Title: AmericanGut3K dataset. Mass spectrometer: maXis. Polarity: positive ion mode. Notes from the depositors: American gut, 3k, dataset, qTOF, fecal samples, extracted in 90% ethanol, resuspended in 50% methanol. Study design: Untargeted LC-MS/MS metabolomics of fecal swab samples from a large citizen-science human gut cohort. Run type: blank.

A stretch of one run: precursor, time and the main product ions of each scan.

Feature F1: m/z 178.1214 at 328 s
strong (>30%): 178.1246
medium (5-30%): 91.0558 119.0445
weak (<5%): 116.0003 140.9965

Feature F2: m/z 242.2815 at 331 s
strong (>30%): 242.2852
medium (5-30%): 85.1014 157.0275
weak (<5%): 197.1132 212.2194 226.0520 236.0775

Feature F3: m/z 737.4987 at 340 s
strong (>30%): 737.5033
weak (<5%): 107.9704 227.0279 235.0447 396.8080 461.5435 534.1705 651.9396 656.1564 712.1598 713.2695 723.2163 733.5694 734.5491

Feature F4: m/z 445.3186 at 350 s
strong (>30%): 445.3154
medium (5-30%): 83.0873 131.0869 198.9132 237.2143 284.9503 379.8533 394.4875 397.2119 419.1869 425.1373 437.1828 443.3027
weak (<5%): 161.0930

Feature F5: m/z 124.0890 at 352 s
strong (>30%): 124.0872
weak (<5%): 84.0544 113.9591

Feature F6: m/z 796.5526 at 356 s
strong (>30%): 796.5488
medium (5-30%): 230.9987 466.7105 692.9427 710.2464 721.4703 793.5958
weak (<5%): 107.0735 175.0862 206.0758 465.0961 789.5478 792.3778 793.4214

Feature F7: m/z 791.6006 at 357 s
strong (>30%): 115.0726 117.0923 175.1303 225.0979 233.1748 237.1365 295.6888 364.1482 616.1807 640.2182 667.9777 734.8092 788.4246 791.5910

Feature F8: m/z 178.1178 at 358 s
strong (>30%): 119.0480
medium (5-30%): 91.0541 131.0030 134.9527 161.1109 172.9525

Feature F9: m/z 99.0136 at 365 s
strong (>30%): 98.5122 98.9849
medium (5-30%): 99.0107

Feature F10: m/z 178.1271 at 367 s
strong (>30%): 91.0539 97.9919 119.0493 154.9386 159.0179 166.9856 172.9525

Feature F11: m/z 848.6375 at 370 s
strong (>30%): 117.0944 848.6267
medium (5-30%): 113.9643 131.0680 175.1318 185.1720 421.2477 622.0756 626.1542 635.0266 765.7917 786.1360 831.6187 840.0521

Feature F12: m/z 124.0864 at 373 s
strong (>30%): 124.0865
weak (<5%): 102.9571

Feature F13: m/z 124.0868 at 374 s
strong (>30%): 124.0876
medium (5-30%): 83.0599

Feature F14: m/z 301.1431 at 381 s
strong (>30%): 301.1427
medium (5-30%): 111.1097 116.0694 125.0999 188.1118 193.1631 196.2082 245.0775 247.2317 251.1201 279.1053 282.2763 283.1773 299.1911

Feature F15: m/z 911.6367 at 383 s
strong (>30%): 911.6312
medium (5-30%): 87.0406 169.0327 179.0724 221.1279 231.1083 243.0792 251.0528 296.1507 380.1714 416.0287 433.1129 504.2031 839.0635

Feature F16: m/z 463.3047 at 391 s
strong (>30%): 463.3061
medium (5-30%): 118.0854 124.0844 125.0545 146.1394 147.1158 157.1053 190.0820 227.1936 278.7458 286.0520 298.9957 307.0949 326.1984

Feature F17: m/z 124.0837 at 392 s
strong (>30%): 124.0863
medium (5-30%): 123.0917 124.0425

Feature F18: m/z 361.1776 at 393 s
strong (>30%): 361.1785
medium (5-30%): 119.0892 128.9543 160.0936 190.0229 198.1121 205.1071 221.1531 222.9711 255.2378 281.2722 282.1612 288.1839 359.1223

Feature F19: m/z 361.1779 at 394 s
strong (>30%): 361.1764
medium (5-30%): 77.0053 78.0033 133.0252 163.0760 179.1948 258.0997 267.2635 273.1278 276.1447 286.9518 327.2632 341.2173
weak (<5%): 341.2454

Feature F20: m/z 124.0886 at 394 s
strong (>30%): 124.0864
medium (5-30%): 100.9494

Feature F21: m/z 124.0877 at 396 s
strong (>30%): 124.0872
weak (<5%): 107.0625

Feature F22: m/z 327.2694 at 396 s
strong (>30%): 327.2693
medium (5-30%): 77.0059 87.0432 95.0143 99.1212 114.0535 187.1132 206.1037 239.1918 243.8945 270.1078 275.2726 293.2887 310.3011

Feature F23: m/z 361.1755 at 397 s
strong (>30%): 361.1790
medium (5-30%): 90.9767 119.0177 147.0322 166.1001 262.1197 266.1039 271.1043 283.1344 287.8622 314.1407 319.2176 327.2739 340.0702

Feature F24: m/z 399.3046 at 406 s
strong (>30%): 399.3074
medium (5-30%): 80.9481 86.1008 159.1174 165.0724 186.9110 196.1035 331.2115 338.3532 381.3244 397.1972

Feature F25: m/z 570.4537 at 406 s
strong (>30%): 553.4337 570.4515
medium (5-30%): 89.0581 113.1289 117.0512 190.0372 201.0930 224.1360 239.1522 242.2889 243.8995 272.8066 370.7515 550.5805

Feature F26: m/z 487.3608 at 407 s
strong (>30%): 487.3587
medium (5-30%): 175.1488
weak (<5%): 248.2451 262.1986 292.9639 402.2404 420.2444 468.3012 485.1532

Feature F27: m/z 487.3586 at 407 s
strong (>30%): 487.3607
weak (<5%): 90.0608 101.0736 133.0839 137.0210 158.1064 169.0338 291.1675 329.2083 369.2842 429.1266 449.1252 465.0206 467.3625

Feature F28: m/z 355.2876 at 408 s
strong (>30%): 355.2839
medium (5-30%): 76.0380 99.0642 116.0715 117.0728 131.0899 143.0963 271.2430 298.0815 313.2843 315.2803 331.2990 332.3064 337.1813

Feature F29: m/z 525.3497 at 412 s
strong (>30%): 509.4081 525.3522
medium (5-30%): 90.0625 101.0667 117.0904 133.0851 183.2139 186.1218 196.8658 327.2045 465.3214 487.9756 522.8649 523.3300

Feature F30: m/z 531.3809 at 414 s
strong (>30%): 531.3837
medium (5-30%): 172.0881 185.0802 225.9745 242.2796 284.8698 290.0617 332.0671 345.3014 356.2455 397.7319 454.7410 511.4046 529.4525

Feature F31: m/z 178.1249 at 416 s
strong (>30%): 178.1240
medium (5-30%): 91.0537 119.0520
weak (<5%): 163.1172

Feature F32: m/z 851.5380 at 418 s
strong (>30%): 851.5381
medium (5-30%): 138.0596 373.7362 376.7746 491.1268 616.0219 658.3628 769.6852 807.5322 820.6544 834.5493 847.5857 848.5923 849.6154

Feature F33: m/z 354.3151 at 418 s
strong (>30%): 113.0779 313.2955 331.3005 332.3056
medium (5-30%): 75.0283 77.0059 129.0734 135.0796 187.1136 256.2550 295.2755 299.1352 349.3138 354.3136

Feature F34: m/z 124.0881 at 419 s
strong (>30%): 124.0869
weak (<5%): 83.0587 108.8634

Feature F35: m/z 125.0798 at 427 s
strong (>30%): 84.9353

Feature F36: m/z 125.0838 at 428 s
strong (>30%): 85.0391 106.0297 125.0822

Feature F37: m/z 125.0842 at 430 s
strong (>30%): 83.0588

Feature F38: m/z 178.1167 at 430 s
strong (>30%): 81.0455 91.0472 119.0483

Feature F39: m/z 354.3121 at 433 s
strong (>30%): 331.3025 332.3049 338.3421
medium (5-30%): 95.0172 99.0607 103.0570 113.0279 113.0761 117.0752 129.0722 236.8875 313.2883 314.2983 339.3461

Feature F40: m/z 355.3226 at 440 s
strong (>30%): 331.3033
medium (5-30%): 75.0252 77.0008 95.0152 99.0610 118.0781 131.0957 133.1054 274.8770 314.2884 332.3042 333.3049 339.2322 349.3087

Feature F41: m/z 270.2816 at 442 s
strong (>30%): 270.2792
medium (5-30%): 198.0920 200.0878 222.1396

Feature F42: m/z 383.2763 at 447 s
strong (>30%): 87.0462 211.0724 213.0537 326.1380 379.1141 381.2030 381.3327

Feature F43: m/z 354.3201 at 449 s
strong (>30%): 331.3034 354.3214
medium (5-30%): 95.0174 101.0461 111.1141 125.1342 129.0734 131.0880 147.0816 253.2986 313.2924 314.2900 332.3055 349.3171

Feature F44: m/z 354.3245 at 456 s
strong (>30%): 313.2899 331.3014 332.3045
medium (5-30%): 75.0264 77.0048 95.0157 99.0636 131.0883 145.1016 147.0890 230.1389 296.2826 314.2975 330.0280

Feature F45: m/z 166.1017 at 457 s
strong (>30%): 124.0872
medium (5-30%): 84.0461 84.0664 107.0634 121.0642 125.0870 126.0678 127.0458 148.0861 149.0827 151.0129

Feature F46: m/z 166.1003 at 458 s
strong (>30%): 124.0840
medium (5-30%): 125.0709 142.9717 144.9714 150.0474

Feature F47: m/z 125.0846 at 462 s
strong (>30%): 83.0602 107.0633 125.0862

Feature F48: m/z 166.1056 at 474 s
strong (>30%): 124.0853
medium (5-30%): 148.0898
weak (<5%): 126.0848 155.9706

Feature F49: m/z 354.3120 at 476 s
strong (>30%): 313.2982 331.3008
medium (5-30%): 75.0266 77.0046 81.0702 89.0446 95.0155 117.0746 131.0896 151.1042 251.2748 291.9583 314.2942 332.3027

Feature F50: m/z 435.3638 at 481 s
strong (>30%): 98.9848
medium (5-30%): 116.9940 143.0821 151.0463 158.0004 171.1145 179.1051 194.9964 267.1609 308.1898 363.1606 433.2939

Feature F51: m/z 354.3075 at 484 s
strong (>30%): 331.3030
medium (5-30%): 75.0273 77.0075 113.0787 121.0680 135.0814 145.1053 157.0930 267.7892 313.2887 324.2210 332.3029 333.3119 350.3192

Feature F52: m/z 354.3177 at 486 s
strong (>30%): 331.3020 354.3213
medium (5-30%): 77.0049 131.0884 135.0851 147.0824 235.2501 295.2799 311.2834 313.2903 314.2911 332.3039 333.3132 349.3156

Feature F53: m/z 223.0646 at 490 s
strong (>30%): 191.0043 207.0347 223.0659
medium (5-30%): 115.9554 133.0148 153.0085 155.9771 177.9546 200.9791 201.9769 209.0065 210.0052 219.8735 221.0688

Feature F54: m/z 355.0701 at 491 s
strong (>30%): 313.2914 331.3042
medium (5-30%): 75.0251 91.0555 95.0146 121.0729 131.0891 167.1295 169.1004 177.1310 291.2544 331.9789 332.3065 353.2709

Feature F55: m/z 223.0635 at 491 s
strong (>30%): 178.1236 182.9624 191.0024 200.9740 201.9755 207.0307 209.0123 214.1917 223.0617
medium (5-30%): 137.9645 153.9785 159.9472 198.9794 205.1978

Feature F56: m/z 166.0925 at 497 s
strong (>30%): 124.0852 166.0963
medium (5-30%): 102.9495 150.0692
weak (<5%): 83.0574 125.0695 125.1104 137.1059 139.1210 147.0905

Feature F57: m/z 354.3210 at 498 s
strong (>30%): 331.3005 354.3191
medium (5-30%): 99.0606 117.0747 129.0763 135.0798 139.1471 295.2781 313.2951 314.2935 332.3022 333.3027 338.3416
weak (<5%): 97.0451

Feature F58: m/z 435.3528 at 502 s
strong (>30%): 98.9842
medium (5-30%): 98.9451 116.9948 168.0732 178.9950 179.9982 180.9809 197.1263 214.9784 292.1198 433.2869 435.3578
weak (<5%): 188.1911

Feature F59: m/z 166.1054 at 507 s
strong (>30%): 124.0876
medium (5-30%): 84.0418 84.0799 107.0591 122.0848 123.0888 125.0771 143.9004 150.9955

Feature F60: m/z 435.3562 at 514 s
strong (>30%): 98.9840
medium (5-30%): 116.9936 153.0263 180.9796 194.9918 214.9967 229.0019 239.1501 267.1786 283.0984 433.2997
weak (<5%): 99.1147 213.0058 421.4073

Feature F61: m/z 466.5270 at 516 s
strong (>30%): 85.0984 98.0957 99.1098 218.0060 246.8864 270.3190 281.0529 282.8273 288.1144 297.0566 376.6737 384.7433 423.1397 447.3932

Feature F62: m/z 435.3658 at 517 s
strong (>30%): 98.9834
medium (5-30%): 116.9945 161.0204 180.0053 197.0122 198.9944 211.9899 215.9910 229.0027 267.1731 352.1862 433.2843
weak (<5%): 157.1144 213.0149

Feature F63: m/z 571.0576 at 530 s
strong (>30%): 87.0452 112.0348 117.0947 171.1028 186.1269 203.1322 209.1117 212.0554 284.2923 331.2278 418.6581 438.7519 568.5649 569.4705

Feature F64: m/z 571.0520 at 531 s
strong (>30%): 117.0909 568.5646 571.0543
medium (5-30%): 99.0777 103.0553 163.0362 175.1307 190.9043 200.1218 248.1644 265.8443 311.2916 371.7429 537.2997

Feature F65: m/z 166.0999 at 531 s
strong (>30%): 124.0872 166.0983
medium (5-30%): 83.0633 121.0651 122.0686 125.0890 148.0844
weak (<5%): 84.0424 124.0508 125.0692 150.0648

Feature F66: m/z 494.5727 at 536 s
strong (>30%): 101.0717 160.9830 173.1269 237.0215 254.2763 261.1486 284.8192 293.9531 297.1328 302.8216 325.1254 372.1809 475.2928 478.2863

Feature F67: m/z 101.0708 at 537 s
strong (>30%): 101.0702
weak (<5%): 98.9990

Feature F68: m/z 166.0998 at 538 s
strong (>30%): 124.0863 166.0973
weak (<5%): 83.0596 121.0609 125.0822

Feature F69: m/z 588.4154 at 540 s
strong (>30%): 81.0307 117.0903 175.1319 206.1352 233.1840 247.8331 310.3180 325.2111 337.1054 467.3200 475.1916 532.2584 586.0411 586.4756

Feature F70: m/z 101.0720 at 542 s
strong (>30%): 100.0745 101.0716

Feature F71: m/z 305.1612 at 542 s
strong (>30%): 305.1583
medium (5-30%): 123.0834 168.0407 212.2558 275.1577 303.1434 303.3169

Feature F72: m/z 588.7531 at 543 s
strong (>30%): 81.0314 87.0426 117.0908 215.1414 217.1116 233.1734 267.1728 273.1872 310.3162 352.7902 360.7592 567.8589 586.0423 587.0595

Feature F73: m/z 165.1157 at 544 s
strong (>30%): 124.0873
medium (5-30%): 83.0607 96.0623 125.0912 138.1031 165.1141
weak (<5%): 123.0908

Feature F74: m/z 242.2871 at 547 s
strong (>30%): 242.2844
medium (5-30%): 85.1008
weak (<5%): 80.9497 163.1455 203.1582

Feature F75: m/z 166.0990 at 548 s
strong (>30%): 124.0867 166.0976
medium (5-30%): 125.0725
weak (<5%): 83.0617 107.0585

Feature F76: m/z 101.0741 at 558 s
strong (>30%): 101.0715
weak (<5%): 82.0654

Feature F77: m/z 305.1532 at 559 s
strong (>30%): 305.1563
medium (5-30%): 91.0564 127.0751 145.1255 213.2465 228.9707 303.1347
weak (<5%): 117.9566 138.9085 243.1199 244.1031 288.1260

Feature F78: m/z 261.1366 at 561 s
strong (>30%): 108.0886 149.0830 161.0978 165.0920 192.8254 201.0667 205.0766 259.1153

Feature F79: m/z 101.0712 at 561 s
strong (>30%): 101.0715
weak (<5%): 82.0650

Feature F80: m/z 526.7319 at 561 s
strong (>30%): 190.9027
medium (5-30%): 111.0759 130.0862 140.0659 183.9433 187.0862 188.9131 208.9100 209.0838 283.1829 355.2011 523.5994 524.3192 524.8255

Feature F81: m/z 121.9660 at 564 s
strong (>30%): 121.9655
medium (5-30%): 105.0716 118.9978

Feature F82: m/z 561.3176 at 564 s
strong (>30%): 282.2828 310.3101 559.3810 559.5224
medium (5-30%): 203.0403 252.2082 281.2967 283.2799 299.3039 327.3348 370.1987 457.2752 515.3167 559.1292

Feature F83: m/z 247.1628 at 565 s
strong (>30%): 124.0872
medium (5-30%): 125.0904 148.0851 189.0775 189.1191 206.1411 247.1653

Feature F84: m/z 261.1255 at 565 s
strong (>30%): 261.1290
medium (5-30%): 114.0515 161.0937 162.9982
weak (<5%): 220.8584

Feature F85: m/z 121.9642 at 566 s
strong (>30%): 121.9657
medium (5-30%): 79.0547 94.0640

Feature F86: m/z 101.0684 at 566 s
strong (>30%): 100.0752 101.0704

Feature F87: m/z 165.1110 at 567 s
strong (>30%): 124.0876 165.1116
medium (5-30%): 84.0415 107.0552 120.0807 123.0936 124.0285 125.0727 148.0879 149.0906 157.0486
weak (<5%): 83.0594

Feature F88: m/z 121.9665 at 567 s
strong (>30%): 121.9680
medium (5-30%): 83.0716 84.9611

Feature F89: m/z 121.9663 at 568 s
strong (>30%): 121.9678 122.0707
medium (5-30%): 121.0670 122.0946

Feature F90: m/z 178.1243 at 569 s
strong (>30%): 119.0473 178.1238
medium (5-30%): 137.1050 150.0681 160.0829 176.1187
weak (<5%): 143.0601

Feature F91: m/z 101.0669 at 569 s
strong (>30%): 101.0701
weak (<5%): 84.0396
